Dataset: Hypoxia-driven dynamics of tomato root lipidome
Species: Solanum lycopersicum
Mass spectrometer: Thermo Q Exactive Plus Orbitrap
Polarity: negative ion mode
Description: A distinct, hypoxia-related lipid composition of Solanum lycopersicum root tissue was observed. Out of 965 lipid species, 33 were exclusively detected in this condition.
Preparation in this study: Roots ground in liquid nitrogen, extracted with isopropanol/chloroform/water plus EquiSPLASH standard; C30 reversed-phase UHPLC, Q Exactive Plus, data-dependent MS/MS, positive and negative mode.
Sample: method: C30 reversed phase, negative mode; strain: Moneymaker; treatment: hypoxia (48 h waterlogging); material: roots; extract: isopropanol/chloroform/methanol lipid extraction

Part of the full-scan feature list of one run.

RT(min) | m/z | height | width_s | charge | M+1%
20.02 | 840.613 | 7.7e4 | 10 | 1 | 39
20.08 | 723.578 | 8.3e4 | 10 | 1 | 70
20.11 | 158.892 | 7.1e4 | 32 | - | -
20.13 | 112.998 | 6.1e4 | 8 | - | -
20.16 | 130.928 | 2.9e5 | 6 | - | -
20.18 | 112.945 | 1.9e5 | 21 | - | -
20.21 | 158.968 | 1.4e5 | 35 | - | -
20.21 | 115.915 | 1.1e5 | 10 | - | -
20.21 | 192.890 | 8.4e4 | 48 | - | -
20.24 | 257.908 | 9.5e4 | 22 | - | -
20.24 | 196.878 | 5.4e4 | 69 | - | -
20.26 | 214.909 | 8.1e4 | 27 | - | -
20.29 | 112.980 | 2.0e5 | 22 | - | -
20.29 | 159.893 | 1.5e5 | 195 | - | -
20.29 | 156.894 | 1.5e5 | 137 | - | -
20.29 | 116.924 | 1.2e5 | 32 | - | -
20.29 | 335.856 | 1.0e5 | 53 | - | -
20.29 | 856.652 | 1.0e5 | 10 | 1 | 55
20.29 | 161.893 | 9.8e4 | 136 | - | -
20.29 | 144.959 | 9.3e4 | 245 | - | -
20.29 | 144.928 | 8.9e4 | 35 | - | -
20.29 | 180.883 | 6.2e4 | 93 | - | -
20.29 | 304.899 | 6.1e4 | 22 | - | -
20.32 | 130.928 | 3.2e5 | 19 | - | -
20.32 | 206.883 | 1.2e5 | 35 | - | -
20.32 | 860.639 | 1.2e5 | 11 | 1 | 66
20.32 | 164.895 | 1.1e5 | 146 | - | -
20.32 | 127.039 | 1.0e5 | 37 | - | -
20.32 | 332.827 | 1.0e5 | 37 | - | -
20.34 | 113.023 | 2.4e5 | 24 | - | -
20.34 | 712.610 | 1.5e5 | 11 | 1 | 40
20.34 | 115.960 | 1.3e5 | 35 | - | -
20.34 | 115.915 | 1.3e5 | 22 | - | -
20.34 | 159.039 | 1.2e5 | 45 | - | -
20.34 | 826.588 | 1.1e5 | 10 | 1 | 61
20.34 | 144.979 | 7.0e4 | 58 | - | -
20.37 | 145.050 | 4.7e5 | 208 | - | -
20.37 | 780.598 | 9.6e4 | 11 | 1 | 54
20.37 | 115.925 | 6.2e4 | 35 | - | -
20.40 | 134.921 | 2.1e5 | 99 | - | -
20.40 | 228.906 | 1.4e5 | 222 | - | -
20.40 | 115.039 | 8.9e4 | 78 | - | -
20.40 | 158.081 | 7.5e4 | 93 | - | -
20.40 | 130.050 | 6.1e4 | 192 | - | -
20.42 | 222.878 | 5.4e5 | 201 | - | -
20.42 | 219.878 | 3.3e5 | 264 | - | -
20.42 | 220.877 | 3.2e5 | 278 | - | -
20.42 | 216.879 | 2.9e5 | 206 | - | -
20.42 | 218.878 | 1.8e5 | 289 | - | -
20.42 | 145.926 | 1.7e5 | 240 | - | -
20.42 | 115.878 | 1.3e5 | 14 | - | -
20.42 | 184.889 | 1.2e5 | 195 | - | -
20.42 | 158.909 | 1.1e5 | 10 | - | -
20.42 | 189.888 | 1.0e5 | 82 | - | -
20.42 | 158.892 | 9.2e4 | 27 | - | -
20.42 | 116.886 | 9.1e4 | 73 | - | -
20.42 | 144.916 | 7.3e4 | 35 | - | -
20.42 | 144.865 | 6.9e4 | 8 | - | -
20.42 | 290.866 | 6.3e4 | 53 | - | -
20.45 | 160.917 | 4.0e5 | 129 | - | -
20.45 | 415.224 | 2.0e5 | 333 | - | -
20.45 | 224.880 | 2.0e5 | 205 | - | -
20.45 | 221.878 | 1.9e5 | 171 | - | -
20.45 | 856.608 | 1.8e5 | 14 | 1 | 68
20.45 | 160.990 | 1.3e5 | 241 | - | -
20.45 | 157.900 | 1.2e5 | 221 | - | -
20.45 | 274.896 | 1.0e5 | 16 | - | -
20.45 | 212.849 | 9.8e4 | 14 | - | -
20.45 | 100.945 | 7.0e4 | 134 | - | -
20.45 | 161.918 | 7.0e4 | 19 | - | -
20.45 | 209.849 | 5.9e4 | 34 | - | -
20.45 | 150.889 | 5.5e4 | 19 | - | -
20.48 | 956.666 | 1.1e5 | 16 | - | -
20.48 | 115.961 | 1.1e5 | 16 | - | -
20.48 | 782.525 | 8.9e4 | 8 | 1 | 69
20.48 | 116.931 | 8.6e4 | 45 | - | -
20.48 | 116.969 | 8.1e4 | 14 | - | -
20.48 | 826.634 | 5.7e4 | 11 | 1 | 84
20.50 | 121.028 | 3.2e5 | 571 | - | -
20.50 | 131.914 | 2.9e5 | 265 | 1 | 12
20.50 | 890.685 | 2.3e5 | 18 | 1 | 27
20.50 | 118.935 | 2.2e5 | 269 | - | -
20.50 | 102.931 | 1.7e5 | 72 | - | -
20.50 | 158.968 | 1.5e5 | 43 | - | -
20.50 | 176.912 | 1.1e5 | 54 | - | -
20.50 | 483.196 | 8.3e4 | 29 | 1 | 38
20.50 | 210.848 | 6.4e4 | 45 | - | -
20.50 | 882.623 | 5.6e4 | 6 | - | -
20.50 | 206.850 | 5.4e4 | 35 | - | -
20.53 | 383.259 | 4.0e5 | 38 | 1 | 32
20.53 | 158.981 | 1.4e5 | 149 | - | -
20.53 | 159.041 | 1.0e5 | 18 | - | -
20.53 | 144.917 | 6.7e4 | 29 | - | -
20.53 | 144.980 | 6.2e4 | 18 | - | -
20.56 | 868.608 | 5.1e5 | 16 | 1 | 55
20.58 | 115.915 | 1.1e5 | 34 | - | -
20.61 | 768.598 | 9.2e4 | 8 | - | -
20.64 | 737.594 | 2.7e5 | 10 | 1 | 63
20.64 | 783.600 | 2.2e5 | 10 | 1 | 43
20.64 | 112.980 | 1.9e5 | 34 | - | -
